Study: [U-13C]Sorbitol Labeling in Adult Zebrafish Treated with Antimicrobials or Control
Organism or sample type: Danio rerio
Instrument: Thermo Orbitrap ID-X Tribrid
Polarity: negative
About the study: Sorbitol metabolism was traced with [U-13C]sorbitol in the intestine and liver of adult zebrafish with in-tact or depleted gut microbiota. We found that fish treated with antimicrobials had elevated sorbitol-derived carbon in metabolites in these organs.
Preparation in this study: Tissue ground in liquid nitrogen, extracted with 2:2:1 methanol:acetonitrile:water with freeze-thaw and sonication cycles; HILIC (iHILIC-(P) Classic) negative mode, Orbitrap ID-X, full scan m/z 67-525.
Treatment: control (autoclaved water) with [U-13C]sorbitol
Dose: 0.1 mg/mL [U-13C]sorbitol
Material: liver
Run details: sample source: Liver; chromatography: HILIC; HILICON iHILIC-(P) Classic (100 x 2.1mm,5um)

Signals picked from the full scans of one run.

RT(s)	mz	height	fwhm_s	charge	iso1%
272	105.044	4.6e3	10	-	-
272	173.010	3.7e3	5	-	-
272	101.061	3.4e3	5	-	-
273	185.043	9.9e3	11	1	8
273	281.099	9.4e3	24	-	-
273	295.067	3.4e3	10	-	-
275	151.026	4.4e4	2	-	-
275	115.041	3.7e3	5	-	-
275	143.035	1.0e4	7	-	-
275	142.998	5.1e3	3	-	-
276	116.935	3.1e3	22	-	-
276	179.067	6.5e3	13	-	-
276	220.119	5.5e3	11	-	-
276	214.021	5.5e3	7	-	-
277	142.998	5.6e3	8	-	-
277	96.970	3.5e3	4	-	-
278	176.095	9.8e3	4	-	-
278	133.050	4.2e3	17	-	-
278	263.023	3.3e3	11	-	-
278	88.040	7.0e3	24	-	-
278	117.019	5.0e3	36	-	-
278	106.041	3.9e3	6	-	-
278	181.071	3.8e3	10	-	-
279	131.035	4.0e3	13	-	-
279	218.104	1.1e5	9	1	5
279	123.902	4.4e4	69	-	-
279	157.123	2.6e4	12	-	-
279	125.900	1.5e4	16	-	-
279	114.936	1.4e4	29	-	-
279	117.056	4.5e3	8	-	-
280	191.019	3.7e3	15	-	-
280	135.030	3.2e3	5	-	-
281	228.993	1.7e4	38	-	-
281	121.029	1.3e4	8	-	-
281	152.048	9.2e3	9	-	-
281	208.986	8.3e3	17	-	-
281	190.035	8.0e3	17	1	8
281	226.012	6.1e3	15	-	-
281	178.072	3.3e3	8	-	-
281	154.045	3.0e3	9	-	-
